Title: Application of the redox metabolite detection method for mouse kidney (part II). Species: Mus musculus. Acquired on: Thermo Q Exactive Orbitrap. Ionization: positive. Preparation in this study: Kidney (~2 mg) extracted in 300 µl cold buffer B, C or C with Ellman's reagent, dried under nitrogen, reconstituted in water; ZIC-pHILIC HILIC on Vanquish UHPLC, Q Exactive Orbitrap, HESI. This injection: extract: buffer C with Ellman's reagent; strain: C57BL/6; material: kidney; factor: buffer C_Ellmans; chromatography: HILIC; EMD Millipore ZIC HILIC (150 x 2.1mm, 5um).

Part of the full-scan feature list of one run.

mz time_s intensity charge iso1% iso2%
203.223 508 6.9e4 - - -
263.111 510 2.1e5 - - -
390.060 510 7.6e4 - - -
425.239 510 5.5e4 - - -
222.113 510 4.9e4 - - -
393.117 511 3.6e5 1 19 -
361.208 511 2.0e5 1 29 -
308.122 511 1.5e5 - - -
128.953 511 1.1e5 - - -
392.121 511 1.1e5 - - -
255.008 511 8.9e4 - - -
497.092 511 6.6e4 - - -
342.167 511 5.0e4 - - -
185.963 513 2.5e5 - - -
274.092 513 1.2e5 - - -
242.126 513 1.2e5 - - -
212.103 513 9.0e4 - - -
180.110 513 8.3e4 - - -
409.092 513 7.7e4 - - -
229.043 513 6.1e4 - - -
146.165 514 3.4e5 - - -
233.063 514 1.6e5 - - -
244.129 514 1.6e5 - - -
185.590 514 1.1e5 - - -
251.000 514 9.9e4 - - -
279.047 514 9.4e4 - - -
169.122 514 7.3e4 - - -
241.117 514 5.3e4 - - -
123.989 516 3.7e5 - - -
146.980 516 3.4e5 - - -
310.113 516 2.7e5 - - -
250.051 516 2.4e5 - - -
230.006 516 2.0e5 - - -
299.135 516 1.7e5 - - -
370.172 516 1.7e5 - - -
320.170 516 1.5e5 - - -
939.780 516 1.4e5 - - -
454.192 516 1.4e5 - - -
178.071 516 1.1e5 - - -
239.114 516 1.1e5 - - -
143.995 516 1.0e5 - - -
203.066 516 9.6e4 - - -
260.160 516 9.4e4 - - -
82.014 516 8.2e4 - - -
130.123 516 7.7e4 - - -
292.102 516 7.0e4 - - -
457.158 516 6.4e4 - - -
289.175 516 6.4e4 - - -
316.188 516 6.4e4 - - -
131.118 516 5.4e4 - - -
223.081 516 5.0e4 - - -
215.016 516 4.7e4 - - -
148.060 517 3.6e5 - - -
247.140 517 3.5e5 - - -
209.077 517 3.1e5 - - -
275.160 517 2.5e5 - - -
202.068 517 2.4e5 - - -
349.100 517 2.3e5 - - -
213.084 517 2.0e5 - - -
177.069 517 1.9e5 - - -
148.043 517 1.8e5 - - -
227.100 517 1.5e5 - - -
538.175 517 1.4e5 - - -
248.017 517 1.4e5 - - -
143.081 517 1.2e5 - - -
211.019 517 1.1e5 - - -
174.076 517 9.0e4 - - -
117.091 517 8.5e4 - - -
940.353 517 7.9e4 - - -
275.135 517 7.4e4 - - -
297.142 517 7.2e4 - - -
295.113 517 6.2e4 - - -
244.191 517 5.3e4 - - -
156.987 517 5.1e4 - - -
332.095 519 2.0e5 - - -
323.000 519 1.7e5 - - -
233.077 519 1.3e5 - - -
272.125 519 1.2e5 - - -
327.166 519 1.0e5 - - -
193.082 519 8.9e4 - - -
234.133 519 8.3e4 - - -
217.068 520 6.1e5 - - -
302.071 520 4.1e5 - - -
187.108 520 2.1e5 - - -
89.107 520 1.8e5 - - -
281.029 520 1.1e5 - - -
338.182 520 1.1e5 - - -
212.112 520 9.2e4 - - -
173.092 520 8.9e4 - - -
244.079 520 7.7e4 - - -
84.044 520 7.7e4 - - -
180.978 520 7.5e4 - - -
145.170 520 5.4e4 - - -
102.055 522 5.4e5 - - -
320.145 522 2.4e5 - - -
390.106 522 2.3e5 - - -
252.144 522 2.0e5 - - -
156.070 522 1.9e5 - - -
386.146 522 1.9e5 - - -
189.037 522 1.8e5 - - -
385.004 522 1.8e5 - - -
143.019 522 1.6e5 - - -
822.185 522 1.6e5 - - -
397.132 522 1.5e5 - - -
145.049 522 1.5e5 - - -
236.998 522 1.2e5 - - -
233.046 522 1.1e5 - - -
233.149 522 1.1e5 - - -
246.181 522 1.1e5 - - -
394.096 522 1.1e5 - - -
213.048 522 1.0e5 - - -
256.094 522 9.1e4 - - -
164.091 522 9.0e4 - - -
127.039 522 8.3e4 - - -
246.001 522 8.2e4 - - -
144.065 522 8.2e4 - - -
206.102 522 7.9e4 - - -
157.134 522 7.0e4 - - -
180.087 523 6.2e5 - - -
213.098 523 4.9e5 - - -
178.059 523 4.6e5 - - -
157.074 523 4.0e5 - - -
74.060 523 3.7e5 - - -
294.109 523 3.5e5 - - -
371.042 523 3.2e5 - - -
332.164 523 3.1e5 - - -
306.030 523 2.9e5 - - -
118.079 523 2.8e5 - - -
335.092 523 2.3e5 - - -
219.047 523 2.2e5 - - -
463.146 523 2.1e5 1 37 -
176.092 523 1.8e5 - - -
407.076 523 1.7e5 - - -
158.996 523 1.5e5 - - -
495.076 523 1.4e5 - - -
183.149 523 1.2e5 - - -
312.119 523 1.0e5 - - -
241.029 523 1.0e5 - - -
358.126 523 9.3e4 - - -
110.290 523 8.9e4 - - -
175.043 523 7.5e4 - - -
416.373 523 6.6e4 - - -
252.078 525 4.3e5 - - -
304.150 525 2.9e5 - - -
822.560 525 2.8e5 - - -
688.114 525 2.6e5 - - -
164.085 525 2.4e5 - - -
303.155 525 2.1e5 - - -
377.050 525 2.1e5 - - -
888.815 525 1.8e5 - - -
342.127 525 1.5e5 - - -
175.073 525 1.3e5 - - -
208.191 525 7.3e4 - - -
572.233 526 4.4e5 - - -
139.123 526 4.1e5 - - -
731.387 526 2.9e5 - - -
354.202 526 2.9e5 - - -
268.051 526 2.0e5 - - -
176.080 526 6.8e4 - - -
86.060 527 2.1e5 - - -
388.173 529 5.0e5 - - -
253.023 529 3.6e5 - - -
115.050 530 5.8e5 - - -
445.162 530 5.8e5 - - -
822.309 530 5.2e5 2 62 -
136.021 530 2.9e5 - - -
86.096 532 6.3e5 - - -
822.435 533 6.7e5 - - -
350.181 535 6.0e5 - - -
277.083 535 5.5e5 - - -
132.085 536 6.7e5 - - -
288.125 538 5.5e5 - - -
257.545 538 4.5e5 - - -
113.107 538 4.3e5 - - -
91.769 539 4.2e5 - - -
71.072 541 6.5e5 - - -
91.058 541 5.9e5 - - -
133.083 542 6.2e5 - - -
97.028 543 5.9e5 - - -
119.086 546 6.6e5 - - -
273.018 546 5.6e5 - - -
214.986 548 3.8e5 - - -
199.021 549 5.9e5 - - -
95.013 551 6.2e5 - - -
302.134 551 3.8e5 - - -
165.088 551 3.8e5 - - -
120.065 551 3.6e5 - - -
102.128 552 4.4e5 - - -
97.028 552 4.3e5 - - -
375.041 552 3.3e5 - - -
751.095 554 6.2e5 - - -
335.091 554 3.4e5 - - -
645.098 554 3.4e5 2 71 -
125.984 554 2.2e5 - - -
345.078 555 6.5e5 - - -
707.606 555 5.0e5 - - -
281.061 555 3.1e5 - - -
914.146 557 5.2e5 1 47 -
703.575 557 3.1e5 - - -
458.101 557 2.5e5 - - -
